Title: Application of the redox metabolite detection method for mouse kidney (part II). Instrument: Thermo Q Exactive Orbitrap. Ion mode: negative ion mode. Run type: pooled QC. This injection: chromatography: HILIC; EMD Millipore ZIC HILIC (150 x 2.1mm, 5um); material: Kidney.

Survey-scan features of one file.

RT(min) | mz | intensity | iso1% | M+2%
2.24 | 125.900 | 9.5e4 | - | -
2.24 | 277.156 | 8.5e4 | - | -
2.24 | 226.181 | 6.8e4 | - | -
2.24 | 395.257 | 5.2e4 | - | -
2.24 | 197.155 | 4.8e4 | - | -
2.24 | 272.062 | 4.8e4 | - | -
2.26 | 242.176 | 2.0e5 | 24 | -
2.26 | 302.060 | 1.4e5 | - | -
2.26 | 127.040 | 7.1e4 | - | -
2.26 | 361.202 | 7.0e4 | 9 | -
2.26 | 159.066 | 6.2e4 | - | -
2.26 | 793.547 | 6.1e4 | - | -
2.26 | 127.897 | 5.0e4 | - | -
2.26 | 342.284 | 4.7e4 | - | -
2.29 | 346.050 | 5.2e5 | 16 | 7
2.29 | 185.987 | 3.0e5 | - | -
2.29 | 187.007 | 2.5e5 | - | -
2.29 | 135.030 | 1.1e5 | - | -
2.29 | 157.051 | 8.7e4 | - | -
2.29 | 256.155 | 7.8e4 | - | -
2.29 | 116.080 | 7.4e4 | - | -
2.29 | 305.160 | 6.8e4 | - | -
2.29 | 313.119 | 5.8e4 | - | -
2.29 | 268.072 | 5.5e4 | - | -
2.29 | 162.893 | 4.8e4 | - | -
2.31 | 153.019 | 4.4e5 | - | -
2.31 | 186.113 | 3.5e5 | - | -
2.31 | 398.101 | 2.6e5 | 16 | 26
2.31 | 312.055 | 1.0e5 | - | -
2.31 | 246.992 | 8.5e4 | - | -
2.31 | 225.007 | 6.7e4 | - | -
2.31 | 207.058 | 5.8e4 | - | -
2.31 | 150.002 | 5.8e4 | - | -
2.31 | 156.941 | 5.3e4 | - | -
2.31 | 320.150 | 5.1e4 | - | -
2.31 | 240.124 | 4.8e4 | - | -
2.33 | 215.020 | 2.1e5 | - | -
2.33 | 243.171 | 1.3e5 | - | -
2.33 | 341.281 | 1.3e5 | - | -
2.33 | 145.123 | 1.1e5 | - | -
2.33 | 159.103 | 1.0e5 | - | -
2.33 | 147.030 | 1.0e5 | - | -
2.33 | 254.140 | 7.2e4 | - | -
2.33 | 92.022 | 6.9e4 | - | -
2.33 | 228.015 | 6.8e4 | - | -
2.33 | 187.061 | 6.5e4 | - | -
2.33 | 133.945 | 6.1e4 | - | -
2.33 | 855.594 | 6.0e4 | - | -
2.33 | 223.076 | 4.7e4 | - | -
2.36 | 360.239 | 1.1e5 | - | -
2.36 | 125.900 | 9.8e4 | - | -
2.36 | 119.050 | 8.1e4 | - | -
2.36 | 268.155 | 7.7e4 | - | -
2.36 | 199.000 | 7.5e4 | - | -
2.36 | 198.954 | 6.4e4 | - | -
2.36 | 227.129 | 6.0e4 | - | -
2.38 | 147.020 | 5.4e5 | - | -
2.38 | 216.124 | 4.9e5 | - | -
2.38 | 257.176 | 4.1e5 | 14 | -
2.38 | 207.012 | 3.0e5 | - | -
2.38 | 331.007 | 1.7e5 | 6 | -
2.38 | 149.994 | 1.0e5 | - | -
2.38 | 238.128 | 9.7e4 | - | -
2.38 | 184.098 | 9.4e4 | - | -
2.38 | 211.134 | 7.0e4 | - | -
2.38 | 263.140 | 5.6e4 | - | -
2.38 | 379.059 | 5.2e4 | - | -
2.38 | 198.113 | 4.9e4 | - | -
2.38 | 236.096 | 4.8e4 | - | -
2.38 | 337.205 | 4.7e4 | - | -
2.40 | 251.086 | 2.5e5 | - | -
2.41 | 135.945 | 4.9e5 | - | -
2.41 | 142.070 | 2.8e5 | - | -
2.41 | 137.940 | 2.6e5 | - | -
2.41 | 221.037 | 2.4e5 | 24 | 40
2.41 | 145.077 | 2.2e5 | - | -
2.41 | 186.059 | 2.1e5 | - | -
2.41 | 228.124 | 1.8e5 | 22 | -
2.41 | 199.097 | 1.1e5 | - | -
2.41 | 127.076 | 9.6e4 | - | -
2.41 | 170.028 | 9.1e4 | - | -
2.41 | 196.867 | 8.0e4 | - | -
2.41 | 111.045 | 7.6e4 | - | -
2.41 | 378.242 | 6.8e4 | - | -
2.41 | 249.070 | 6.8e4 | - | -
2.41 | 277.144 | 6.5e4 | - | -
2.41 | 216.051 | 6.3e4 | - | -
2.41 | 107.050 | 5.7e4 | - | -
2.41 | 367.358 | 5.4e4 | - | -
2.41 | 336.996 | 4.7e4 | - | -
2.41 | 440.111 | 4.7e4 | - | -
2.43 | 279.992 | 5.3e5 | 14 | -
2.43 | 201.973 | 5.0e5 | - | -
2.43 | 236.002 | 4.3e5 | 14 | -
2.43 | 127.985 | 3.8e5 | - | -
2.43 | 96.977 | 3.6e5 | - | -
2.43 | 112.985 | 3.4e5 | - | -
2.43 | 242.140 | 2.7e5 | 14 | -
2.43 | 206.004 | 1.8e5 | - | -
2.43 | 255.160 | 1.8e5 | 6 | -
2.43 | 227.165 | 1.4e5 | - | -
2.43 | 424.991 | 1.2e5 | - | -
2.43 | 235.492 | 1.2e5 | - | -
2.43 | 133.994 | 7.8e4 | - | -
2.43 | 111.020 | 7.4e4 | - | -
2.43 | 442.091 | 6.9e4 | - | -
2.43 | 179.065 | 6.4e4 | - | -
2.43 | 329.668 | 6.1e4 | - | -
2.43 | 490.411 | 6.0e4 | - | -
2.43 | 143.035 | 5.9e4 | - | -
2.43 | 537.664 | 5.9e4 | - | -
2.43 | 500.657 | 5.9e4 | - | -
2.43 | 229.144 | 5.6e4 | - | -
2.43 | 487.649 | 5.6e4 | - | -
2.43 | 236.105 | 5.6e4 | - | -
2.43 | 150.002 | 5.4e4 | - | -
2.43 | 187.134 | 5.3e4 | - | -
2.43 | 306.985 | 4.9e4 | - | -
2.43 | 513.161 | 4.9e4 | - | -
2.43 | 233.191 | 4.7e4 | - | -
2.45 | 344.035 | 2.6e5 | 31 | -
2.45 | 229.156 | 2.0e5 | - | -
2.45 | 503.981 | 1.5e5 | - | -
2.45 | 525.664 | 1.3e5 | 67 | -
2.45 | 351.003 | 8.0e4 | - | -
2.45 | 525.160 | 7.9e4 | - | -
2.45 | 401.218 | 6.6e4 | - | -
2.45 | 501.665 | 6.2e4 | 87 | -
2.45 | 415.197 | 5.2e4 | - | -
2.46 | 171.103 | 4.1e5 | - | -
2.46 | 515.981 | 3.9e5 | 26 | 12
2.46 | 206.082 | 3.1e5 | - | -
2.46 | 214.108 | 2.8e5 | - | -
2.46 | 157.087 | 2.6e5 | - | -
2.46 | 193.035 | 2.2e5 | - | -
2.46 | 392.101 | 2.1e5 | - | -
2.46 | 461.041 | 2.0e5 | 15 | -
2.46 | 236.092 | 2.0e5 | - | -
2.46 | 385.035 | 1.9e5 | 20 | -
2.46 | 381.001 | 1.7e5 | - | -
2.46 | 178.966 | 1.6e5 | - | -
2.46 | 399.086 | 1.5e5 | - | -
2.46 | 149.061 | 1.4e5 | - | -
2.46 | 312.996 | 1.4e5 | - | -
2.46 | 240.051 | 1.3e5 | - | -
2.46 | 107.061 | 1.3e5 | - | -
2.46 | 161.036 | 1.3e5 | - | -
2.46 | 513.665 | 1.2e5 | 60 | -
2.46 | 152.989 | 1.2e5 | - | -
2.46 | 185.118 | 1.1e5 | - | -
2.46 | 102.056 | 1.1e5 | - | -
2.46 | 175.025 | 1.1e5 | - | -
2.46 | 131.035 | 9.7e4 | - | -
2.46 | 387.203 | 9.5e4 | - | -
2.46 | 194.082 | 9.0e4 | - | -
2.46 | 201.040 | 8.7e4 | - | -
2.46 | 419.617 | 8.1e4 | - | -
2.46 | 168.012 | 7.3e4 | - | -
2.46 | 239.997 | 6.3e4 | - | -
2.46 | 384.596 | 6.2e4 | - | -
2.46 | 499.650 | 6.1e4 | - | -
2.46 | 88.040 | 5.4e4 | - | -
2.46 | 301.157 | 5.4e4 | - | -
2.46 | 515.680 | 5.3e4 | - | -
2.46 | 381.543 | 5.2e4 | - | -
2.46 | 334.050 | 5.2e4 | - | -
2.46 | 401.082 | 5.0e4 | - | -
2.48 | 259.033 | 8.8e4 | - | -
2.48 | 394.118 | 4.7e4 | - | -
2.48 | 121.041 | 3.3e5 | - | -
2.48 | 202.108 | 2.1e5 | - | -
2.48 | 149.036 | 1.8e5 | - | -
2.48 | 283.049 | 1.8e5 | 21 | 32
2.48 | 241.144 | 9.8e4 | - | -
2.48 | 377.588 | 5.8e4 | - | -
2.48 | 221.182 | 5.0e4 | - | -
2.48 | 225.150 | 4.8e4 | - | -
2.51 | 276.165 | 2.7e5 | 55 | -
2.51 | 88.988 | 6.9e4 | - | -
2.51 | 116.928 | 6.2e4 | - | -
2.51 | 75.045 | 6.0e4 | - | -
2.53 | 116.959 | 4.8e5 | - | -
2.53 | 185.082 | 1.2e5 | - | -
2.53 | 125.900 | 8.0e4 | - | -
2.53 | 206.950 | 5.7e4 | - | -
2.53 | 240.871 | 5.6e4 | - | -
2.53 | 133.014 | 4.8e4 | - | -
2.56 | 222.026 | 4.6e5 | - | -
2.56 | 154.942 | 1.6e5 | - | -
2.56 | 171.012 | 1.5e5 | - | -
2.56 | 90.971 | 1.5e5 | - | -
2.56 | 178.984 | 9.3e4 | - | -
2.56 | 150.002 | 7.6e4 | - | -
2.56 | 232.925 | 6.2e4 | - | -
2.56 | 156.895 | 5.9e4 | - | -
2.56 | 94.977 | 5.5e4 | - | -
2.56 | 848.605 | 5.5e4 | - | -
2.58 | 383.976 | 1.1e5 | - | -
2.58 | 277.129 | 7.9e4 | - | -
2.58 | 290.990 | 7.6e4 | - | -
